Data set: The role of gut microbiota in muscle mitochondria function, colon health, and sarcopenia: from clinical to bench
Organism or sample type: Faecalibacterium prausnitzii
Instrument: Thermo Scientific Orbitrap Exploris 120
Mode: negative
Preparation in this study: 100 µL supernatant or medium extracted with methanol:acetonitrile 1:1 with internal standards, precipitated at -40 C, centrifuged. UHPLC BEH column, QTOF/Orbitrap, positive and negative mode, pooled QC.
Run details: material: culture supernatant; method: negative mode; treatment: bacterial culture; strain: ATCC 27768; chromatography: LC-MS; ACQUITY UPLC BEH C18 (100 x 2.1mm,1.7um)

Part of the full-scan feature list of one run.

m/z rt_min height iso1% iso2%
455.2 2.46 5.3e7 22 4
183.1 2.46 3.2e6 - -
291.1 2.47 3.9e6 16 -
540.3 2.48 6.2e6 31 6
459.2 2.48 4.0e6 25 -
241.1 2.49 1.5e7 12 -
184.1 2.49 3.1e6 - -
326.2 2.51 1.2e7 18 -
251.1 2.52 6.4e6 12 -
745.4 2.52 3.3e6 46 13
383.2 2.53 3.5e7 20 3
119.0 2.53 2.1e7 4 -
193.1 2.53 3.5e6 8 -
231.1 2.54 2.2e7 11 -
342.2 2.54 9.1e6 15 -
130.1 2.54 5.6e6 - -
441.2 2.55 1.1e7 22 3
312.2 2.57 7.4e6 17 -
241.1 2.58 1.3e7 13 -
625.3 2.61 1.1e7 36 8
213.1 2.61 1.1e7 10 -
387.2 2.61 6.4e6 19 -
286.2 2.61 3.8e6 - -
266.1 2.61 3.0e6 - -
249.1 2.62 5.7e7 9 29
342.2 2.62 3.6e7 15 8
427.2 2.62 1.9e7 17 -
330.1 2.62 1.7e7 14 -
302.2 2.62 1.3e7 13 22
288.2 2.62 1.0e7 10 -
275.1 2.62 8.9e6 13 -
397.2 2.62 4.5e6 17 -
377.2 2.62 3.0e6 - -
164.1 2.63 8.0e8 10 -
147.0 2.63 6.5e7 10 -
291.1 2.63 2.0e7 - -
163.1 2.63 7.0e6 - -
272.2 2.63 3.6e6 15 22
72.0 2.63 3.5e6 - -
290.1 2.64 3.4e6 - -
201.1 2.65 1.1e8 10 -
173.1 2.65 2.1e7 8 -
362.1 2.65 4.5e6 - -
389.2 2.65 4.2e6 - -
431.3 2.65 3.7e6 - -
235.1 2.65 3.2e6 - -
217.1 2.66 2.5e8 11 -
203.1 2.66 2.2e8 13 -
187.1 2.66 1.8e8 8 1
281.1 2.66 2.1e7 15 8
407.2 2.66 9.4e6 23 10
375.2 2.66 5.1e6 14 -
295.1 2.66 3.9e6 - -
193.1 2.66 3.7e6 - -
215.1 2.66 3.1e6 - -
130.1 2.67 6.9e8 6 -
494.3 2.67 1.0e8 24 5
213.1 2.67 1.1e7 - -
324.2 2.67 4.6e6 - -
531.3 2.67 3.3e6 18 -
221.1 2.68 3.4e7 10 -
435.2 2.68 6.6e6 18 -
259.1 2.68 4.2e6 13 -
116.1 2.68 3.1e6 - -
560.3 2.69 3.8e7 30 7
332.2 2.69 2.6e7 17 5
298.1 2.69 2.4e7 12 -
292.1 2.69 1.2e7 - -
516.3 2.69 1.1e7 31 7
75.0 2.69 5.4e6 - -
357.2 2.69 5.4e6 - -
401.2 2.69 5.3e6 18 -
258.1 2.69 4.5e6 - -
225.1 2.72 4.5e7 11 -
227.1 2.72 2.9e7 - -
219.1 2.72 2.8e7 9 -
329.1 2.72 3.3e6 - -
687.4 2.73 8.0e6 43 -
119.0 2.74 4.3e7 4 1
247.1 2.74 4.0e6 - -
328.1 2.75 1.0e7 - -
160.1 2.75 5.3e6 - -
227.1 2.77 3.6e7 11 -
302.2 2.77 7.0e6 11 19
261.1 2.77 3.0e6 - -
130.1 2.78 4.0e8 7 -
395.2 2.78 2.8e7 21 9
218.1 2.78 1.7e7 - -
173.1 2.78 1.3e7 - -
201.1 2.78 1.0e7 9 -
298.1 2.78 9.0e6 - -
310.2 2.78 7.7e6 15 -
435.2 2.78 7.3e6 32 -
277.1 2.79 4.2e6 - -
528.3 2.82 2.9e7 31 6
211.1 2.82 1.6e7 11 -
349.1 2.82 5.4e6 14 -
146.0 2.83 5.8e6 - -
328.2 2.85 1.2e8 15 2
650.4 2.85 6.4e7 35 4
657.3 2.85 2.0e7 32 -
564.2 2.85 4.0e6 30 -
647.3 2.85 3.9e6 - -
634.2 2.85 3.4e6 - -
72.3 2.85 3.0e6 - -
187.1 2.86 9.7e7 10 1
318.2 2.86 2.0e7 13 6
284.1 2.86 1.7e7 14 -
231.1 2.86 1.5e7 11 3
235.1 2.86 1.5e7 8 -
305.0 2.86 9.9e6 11 -
237.1 2.86 6.0e6 11 -
251.1 2.86 4.3e6 14 -
613.3 2.86 3.7e6 29 -
148.0 2.87 8.4e7 5 5
803.4 2.87 4.6e6 48 14
457.2 2.89 1.2e7 23 4
369.2 2.89 4.8e6 - -
425.2 2.89 3.5e6 24 -
211.1 2.90 3.8e6 - -
173.1 2.91 3.3e7 7 -
1098.6 2.91 3.9e6 67 26
267.1 2.91 3.0e6 - -
213.1 2.94 1.9e7 10 9
318.2 2.94 1.0e7 - -
288.2 2.94 7.5e6 13 -
181.1 2.94 4.2e6 - -
393.2 2.94 3.6e6 20 -
203.1 2.95 9.0e7 9 -
258.1 2.95 4.6e7 12 1
157.0 2.95 4.9e6 - -
261.1 2.96 4.8e6 - -
443.2 2.97 2.1e7 - -
160.1 2.97 1.0e7 - -
225.1 2.98 1.3e7 13 -
403.2 2.98 5.5e6 17 18
429.2 2.98 3.9e6 19 -
399.2 2.99 9.6e7 19 3
200.1 2.99 2.1e7 8 -
369.2 2.99 3.5e6 - -
155.1 2.99 3.4e6 - -
205.1 2.99 3.1e6 - -
244.1 3.00 7.5e7 11 -
364.2 3.00 1.6e7 17 -
444.2 3.00 8.5e6 16 4
379.1 3.00 7.6e6 16 19
274.1 3.00 3.7e6 13 14
116.1 3.01 2.5e8 5 -
105.0 3.01 3.0e7 2 -
221.1 3.01 1.0e7 9 -
296.1 3.01 1.0e7 13 -
179.1 3.01 9.2e6 - -
518.2 3.01 3.7e6 23 -
207.1 3.01 3.0e6 - -
356.2 3.03 8.6e7 18 -
267.1 3.03 2.7e7 14 1
304.2 3.03 1.8e7 12 -
314.1 3.03 1.3e7 15 -
427.2 3.03 6.4e6 19 -
704.3 3.03 3.8e6 41 -
180.1 3.04 6.3e7 11 -
355.2 3.04 4.0e6 - -
360.1 3.04 3.7e6 - -
217.1 3.04 3.6e6 - -
128.0 3.05 3.8e8 6 -
308.1 3.05 2.3e7 13 -
257.1 3.05 1.0e7 - -
146.0 3.05 5.9e6 - -
295.0 3.06 1.0e7 - -
226.0 3.07 7.4e6 8 -
283.1 3.07 4.2e6 - -
278.0 3.07 3.9e6 15 7
252.1 3.08 1.6e7 11 -
229.1 3.09 6.4e6 11 -
574.3 3.09 6.2e6 36 7
173.1 3.09 3.9e6 - -
612.3 3.09 3.1e6 36 13
157.0 3.10 8.5e7 5 8
352.9 3.10 3.1e7 9 21
450.9 3.10 2.5e7 12 -
212.0 3.10 1.7e7 8 23
548.9 3.10 1.4e7 13 -
255.0 3.10 1.0e7 7 -
646.9 3.10 8.2e6 15 -
452.9 3.10 7.6e6 11 11
408.0 3.10 5.7e6 22 26
550.9 3.10 5.2e6 8 14
506.0 3.10 5.2e6 18 30
648.9 3.10 3.9e6 14 14
744.9 3.10 3.6e6 20 -
603.9 3.10 3.2e6 20 -
114.1 3.11 2.4e7 5 -
230.1 3.15 6.4e6 10 -
156.1 3.15 5.2e6 - -
253.1 3.16 1.4e7 14 -
199.1 3.16 6.0e6 9 -
189.1 3.17 7.5e6 - -
506.2 3.18 3.6e7 23 4
179.1 3.18 3.3e7 - -
119.0 3.18 2.3e7 - -
185.1 3.18 9.0e6 7 19
345.2 3.18 6.5e6 17 -
470.2 3.18 3.2e6 22 -
560.8 3.19 9.4e6 27 -
343.2 3.19 4.2e6 - -
672.3 3.20 2.7e7 35 7
149.0 3.20 7.3e6 6 -
561.3 3.20 5.7e6 - -
301.1 3.20 5.3e6 13 -
291.1 3.20 4.6e6 - -
1122.6 3.20 3.6e6 80 24
256.1 3.20 3.2e6 - -
219.1 3.22 2.9e7 9 -
159.1 3.22 2.0e7 6 -
749.4 3.22 1.1e7 40 11
523.3 3.22 8.6e6 27 5
300.1 3.22 5.9e6 - -
163.1 3.22 3.8e6 - -
372.2 3.22 3.5e6 17 15
252.1 3.23 6.1e6 - -
327.1 3.23 3.9e6 - -
587.3 3.23 3.8e6 28 -
189.1 3.24 2.3e7 8 -
173.1 3.24 3.3e6 7 -
276.1 3.25 4.5e6 10 8
215.1 3.26 9.6e7 9 1
431.1 3.26 1.7e7 17 4
185.1 3.26 8.5e6 7 -
442.2 3.26 7.1e6 21 4
304.0 3.26 5.9e6 10 -
260.1 3.26 4.0e6 - -
553.2 3.27 1.2e7 33 6
287.1 3.27 9.7e6 11 -
344.0 3.27 9.2e6 - -
756.4 3.28 3.9e7 41 11
489.2 3.28 1.6e7 26 4
315.1 3.28 1.3e7 15 -
470.2 3.28 1.2e7 25 -
135.0 3.28 4.3e6 5 -
175.1 3.29 3.5e6 7 -
1023.6 3.29 3.0e6 56 19
396.2 3.31 6.5e6 19 3
344.2 3.31 5.3e6 - -
395.2 3.31 5.0e6 - -
793.4 3.31 3.8e6 47 -
415.2 3.31 3.4e6 15 -
257.1 3.33 6.4e7 12 1
256.1 3.33 2.6e7 - -
265.1 3.33 9.6e6 11 -
229.1 3.33 6.9e6 - -
244.1 3.33 6.4e6 - -
200.1 3.33 5.8e6 - -
286.1 3.33 3.8e6 - -
205.1 3.35 1.4e7 8 9
280.1 3.35 8.1e6 9 -
358.2 3.35 7.8e6 17 3
145.1 3.35 3.7e6 7 -
149.0 3.35 3.2e6 - -
728.3 3.36 1.0e7 45 13
165.0 3.36 5.2e6 - -
271.1 3.36 4.8e6 14 -
172.0 3.37 5.2e6 - -
586.3 3.37 4.0e6 30 9
543.3 3.37 3.8e6 29 -
643.3 3.37 3.7e6 33 10
128.0 3.37 3.5e6 - -
657.3 3.38 5.1e6 35 -
242.1 3.38 5.0e6 - -
290.1 3.38 4.6e6 - -
179.1 3.39 9.2e7 6 -
409.2 3.39 9.1e6 15 -
161.0 3.39 5.3e6 - -
175.1 3.39 5.2e6 - -
819.4 3.39 4.2e6 47 -
409.7 3.39 4.1e6 - -
841.4 3.40 4.6e6 48 14
386.7 3.40 4.5e6 - -
261.1 3.41 1.2e7 - -
343.1 3.41 4.4e6 - -
246.1 3.41 3.4e6 - -
425.1 3.41 3.2e6 - -
170.0 3.42 8.7e7 5 -
88.0 3.42 5.7e7 - -
416.1 3.42 5.4e7 12 3
334.0 3.42 4.5e7 10 -
498.1 3.42 4.1e7 15 4
580.1 3.42 3.3e7 18 -
662.1 3.42 2.6e7 19 -
199.1 3.42 2.0e7 - -
252.0 3.42 1.6e7 7 -
445.1 3.42 1.3e7 - -
527.1 3.42 1.3e7 - -
609.1 3.42 1.0e7 - -
363.1 3.42 9.4e6 - -
691.1 3.42 9.0e6 - -
773.1 3.42 6.9e6 - -
281.1 3.42 3.6e6 - -
855.1 3.42 3.1e6 - -
744.1 3.44 1.7e7 25 -
826.1 3.44 6.9e6 23 -
768.0 3.44 4.1e6 - -
961.1 3.44 4.1e6 48 -
908.1 3.44 3.5e6 29 -
686.0 3.44 3.3e6 24 -
850.0 3.44 3.2e6 21 -
932.0 3.44 3.1e6 33 -
141.0 3.45 3.5e8 5 1
387.0 3.45 1.8e8 11 2
305.0 3.45 1.6e8 10 2
469.0 3.45 1.3e8 13 3
551.0 3.45 9.3e7 15 4
633.0 3.45 5.7e7 18 5
223.0 3.45 5.5e7 7 -
715.0 3.45 3.6e7 19 5
797.0 3.45 1.3e7 27 -
879.0 3.45 7.6e6 31 -
657.0 3.45 7.1e6 15 -
739.0 3.45 7.0e6 19 -
124.0 3.45 5.7e6 - -
903.0 3.45 5.6e6 28 -
575.0 3.45 5.0e6 - -
345.0 3.45 3.3e6 - -
821.0 3.46 6.0e6 27 -
229.1 3.46 5.7e6 - -
427.0 3.46 4.3e6 - -
509.0 3.46 4.3e6 - -
985.0 3.46 4.2e6 25 -
212.1 3.46 3.1e6 - -
200.1 3.47 7.2e7 - -
446.1 3.47 2.4e7 14 3
364.1 3.47 2.1e7 10 3
528.1 3.47 2.0e7 13 3
282.1 3.47 1.3e7 8 -
610.1 3.47 1.3e7 16 -
692.1 3.47 9.8e6 18 -
774.1 3.47 5.3e6 21 -
118.1 3.48 3.8e7 - -
216.1 3.49 6.7e6 - -
340.2 3.50 3.9e6 - -
370.2 3.50 3.3e6 - -
191.1 3.51 6.2e6 9 -
258.2 3.52 2.7e7 - -
165.0 3.52 1.1e7 - -
201.1 3.52 4.8e6 - -
290.1 3.54 1.9e7 13 4
225.1 3.54 1.6e7 - -
666.4 3.54 9.3e6 31 7
241.1 3.54 4.3e6 - -
512.3 3.54 3.3e6 26 -
502.8 3.55 1.3e7 19 -
503.3 3.55 7.0e6 - -
583.3 3.55 6.8e6 28 -
330.2 3.55 6.1e6 15 -
393.2 3.55 5.6e6 16 3
202.1 3.55 5.0e6 9 -
259.1 3.56 1.8e8 11 1
232.1 3.56 8.2e6 8 -
559.3 3.57 6.2e6 26 5
74.0 3.58 1.7e7 2 -
602.3 3.58 5.4e6 35 12
317.1 3.59 2.0e7 12 -
586.3 3.59 5.4e6 26 -
131.0 3.59 5.3e6 - -
346.2 3.59 4.2e6 - -
626.3 3.59 3.7e6 31 -
245.1 3.60 4.2e7 10 2
164.0 3.60 9.9e6 - -
242.1 3.60 8.3e6 11 -
277.1 3.60 6.8e6 17 -
376.2 3.62 9.9e6 9 -
753.4 3.62 6.7e6 42 -
356.1 3.62 5.2e6 14 -
145.0 3.62 4.5e6 - -
376.7 3.62 3.6e6 - -
612.3 3.63 1.0e7 31 7
751.4 3.65 4.7e6 39 -
161.0 3.66 1.5e7 6 -
453.2 3.67 6.5e7 23 3
187.0 3.67 3.1e6 - -
131.0 3.68 2.2e7 4 -
103.0 3.68 1.2e7 - -
104.0 3.68 1.2e7 3 -
677.3 3.68 9.9e6 35 7
316.2 3.68 7.1e6 - -
265.1 3.68 4.4e6 9 -
113.0 3.68 3.2e6 - -
245.1 3.69 9.0e7 10 -
154.1 3.69 2.3e7 7 -
558.3 3.69 1.7e7 27 6
278.6 3.69 5.7e6 6 -
640.3 3.69 4.9e6 27 7
387.2 3.70 9.4e6 17 -
569.3 3.70 3.6e6 28 -
218.1 3.70 3.3e6 11 -
195.1 3.71 5.8e6 7 3
101.0 3.72 1.1e7 - -
244.2 3.72 7.8e6 - -
405.2 3.72 3.6e6 12 -
231.1 3.73 1.6e7 - -
178.0 3.76 8.7e6 - -
